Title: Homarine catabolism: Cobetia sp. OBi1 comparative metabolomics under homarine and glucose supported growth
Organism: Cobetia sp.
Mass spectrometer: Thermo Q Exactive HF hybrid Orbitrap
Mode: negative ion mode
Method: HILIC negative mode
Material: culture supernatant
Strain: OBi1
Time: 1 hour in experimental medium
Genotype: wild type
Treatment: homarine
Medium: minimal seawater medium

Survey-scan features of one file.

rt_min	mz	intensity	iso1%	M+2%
2.62	248.582	7.1e4	-	-
2.62	336.899	6.2e4	-	-
2.62	172.007	5.3e4	-	-
2.64	144.045	2.3e5	-	-
2.64	141.969	2.1e5	-	-
2.64	140.964	1.4e5	-	-
2.64	171.056	5.7e4	-	-
2.65	61.027	7.5e4	-	-
2.65	61.005	7.2e4	-	-
2.65	115.003	6.7e4	-	-
2.67	239.095	7.0e4	-	-
2.67	391.910	6.8e4	-	-
2.68	93.972	2.8e5	-	-
2.68	95.951	2.2e5	-	-
2.68	61.017	1.6e5	-	-
2.68	313.932	1.4e5	-	-
2.68	227.058	7.9e4	-	-
2.68	128.034	6.7e4	-	-
2.68	270.045	6.5e4	-	-
2.70	121.955	2.6e5	-	-
2.70	145.040	1.6e5	-	-
2.70	74.024	6.2e4	-	-
2.71	215.010	1.9e5	-	-
2.71	283.630	7.1e4	-	-
2.71	188.093	5.2e4	-	-
2.73	136.051	3.5e5	-	-
2.73	81.045	3.4e5	-	-
2.73	120.056	3.3e5	-	-
2.73	68.013	3.1e5	-	-
2.73	111.055	3.1e5	-	-
2.73	82.029	3.0e5	-	-
2.73	123.056	2.9e5	-	-
2.73	105.045	2.7e5	-	-
2.73	150.067	2.6e5	-	-
2.73	134.035	2.5e5	-	-
2.73	121.051	2.4e5	-	-
2.73	148.051	2.4e5	-	-
2.73	65.997	2.3e5	-	-
2.73	110.035	2.2e5	-	-
2.73	278.993	2.1e5	-	-
2.73	124.051	2.0e5	-	-
2.73	163.062	2.0e5	-	-
2.73	133.051	2.0e5	-	-
2.73	186.078	1.9e5	-	-
2.73	95.024	1.9e5	-	-
2.73	147.067	1.7e5	-	-
2.73	99.019	1.6e5	-	-
2.73	114.019	1.5e5	-	-
2.73	140.965	1.4e5	-	-
2.73	96.056	1.3e5	-	-
2.73	108.056	1.3e5	-	-
2.73	100.039	1.3e5	-	-
2.73	67.029	1.3e5	-	-
2.73	162.067	1.2e5	-	-
2.73	97.040	1.2e5	-	-
2.73	93.008	1.2e5	-	-
2.73	173.082	1.1e5	-	-
2.73	283.638	7.4e4	-	-
2.73	187.062	5.0e4	-	-
2.74	383.970	7.9e4	-	-
2.74	238.128	6.8e4	-	-
2.76	118.040	2.7e5	-	-
2.76	130.040	2.7e5	-	-
2.76	140.969	2.2e5	-	-
2.76	171.067	2.0e5	-	-
2.76	159.066	1.9e5	-	-
2.76	131.036	1.7e5	-	-
2.76	144.056	1.3e5	-	-
2.76	189.078	1.1e5	-	-
2.76	146.072	9.8e4	-	-
2.76	107.024	8.3e4	-	-
2.76	292.193	7.6e4	-	-
2.76	88.039	7.0e4	-	-
2.77	111.019	7.8e4	-	-
2.79	114.935	2.8e5	-	-
2.79	227.663	8.4e4	-	-
2.79	239.096	7.2e4	-	-
2.79	241.218	5.7e4	-	-
2.80	265.158	7.9e4	-	-
2.80	213.030	5.7e4	-	-
2.82	242.998	1.1e5	-	-
2.82	200.986	6.5e4	-	-
2.83	117.928	9.8e4	-	-
2.83	71.013	6.1e4	-	-
2.87	113.035	2.7e5	-	-
2.87	201.023	2.4e5	-	-
2.87	249.971	7.2e4	-	-
2.87	127.003	6.6e4	-	-
2.90	262.914	1.6e5	-	-
2.90	128.035	6.4e4	-	-
2.90	235.000	6.2e4	-	-
2.90	111.937	5.9e4	-	-
2.91	102.055	1.5e5	-	-
2.91	221.155	1.2e5	-	-
2.91	260.916	1.1e5	-	-
2.91	128.054	9.0e4	-	-
2.91	90.970	6.5e4	-	-
2.93	130.063	3.3e5	-	-
2.93	205.018	3.3e5	-	-
2.93	163.062	1.3e5	-	-
